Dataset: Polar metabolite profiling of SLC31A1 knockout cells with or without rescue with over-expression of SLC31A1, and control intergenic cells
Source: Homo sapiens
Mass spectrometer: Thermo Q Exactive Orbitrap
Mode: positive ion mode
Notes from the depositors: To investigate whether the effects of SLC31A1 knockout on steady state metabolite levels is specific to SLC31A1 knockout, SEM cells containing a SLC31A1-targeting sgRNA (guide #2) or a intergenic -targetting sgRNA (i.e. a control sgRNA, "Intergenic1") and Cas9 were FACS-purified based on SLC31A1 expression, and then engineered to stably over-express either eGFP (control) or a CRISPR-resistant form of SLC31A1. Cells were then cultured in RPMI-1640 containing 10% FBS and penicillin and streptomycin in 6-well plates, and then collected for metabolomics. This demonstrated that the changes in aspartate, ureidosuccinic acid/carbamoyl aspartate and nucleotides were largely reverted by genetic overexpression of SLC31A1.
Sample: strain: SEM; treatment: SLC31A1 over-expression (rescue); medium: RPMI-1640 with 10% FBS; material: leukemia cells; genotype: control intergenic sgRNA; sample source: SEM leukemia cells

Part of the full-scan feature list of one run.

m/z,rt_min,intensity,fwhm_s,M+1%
79.840,1.66,4.4e5,8,-
85.394,1.66,4.2e5,10,-
590.426,1.68,3.4e6,13,30
862.628,1.68,3.3e6,22,52
748.580,1.68,3.3e6,24,42
634.452,1.68,3.1e6,14,46
87.511,1.68,2.8e6,22,-
778.574,1.68,2.8e6,24,-
81.393,1.68,2.6e6,21,-
546.400,1.68,2.6e6,16,40
84.285,1.68,2.5e6,21,-
87.509,1.68,2.0e6,22,-
754.538,1.68,2.0e6,21,60
788.542,1.68,1.9e6,21,56
81.506,1.68,1.7e6,19,-
87.735,1.68,1.7e6,24,-
764.523,1.68,1.6e6,21,52
742.574,1.68,1.5e6,17,43
758.223,1.68,1.3e6,16,68
740.523,1.68,1.2e6,21,49
842.662,1.68,1.2e6,32,-
89.841,1.68,1.2e6,19,-
81.504,1.68,1.2e6,21,-
764.559,1.68,1.1e6,19,-
78.504,1.68,8.9e5,17,-
90.065,1.68,8.6e5,22,-
87.621,1.68,8.2e5,21,-
81.618,1.68,8.2e5,19,-
866.661,1.68,6.8e5,17,-
898.609,1.68,6.7e5,10,-
84.732,1.68,6.6e5,21,-
752.519,1.68,6.5e5,14,-
844.676,1.68,6.3e5,21,-
651.535,1.68,6.3e5,16,-
89.952,1.68,6.1e5,17,-
480.335,1.68,5.8e5,6,-
826.594,1.68,5.1e5,8,-
92.844,1.68,5.0e5,11,-
89.730,1.68,4.8e5,11,-
92.619,1.68,4.7e5,11,-
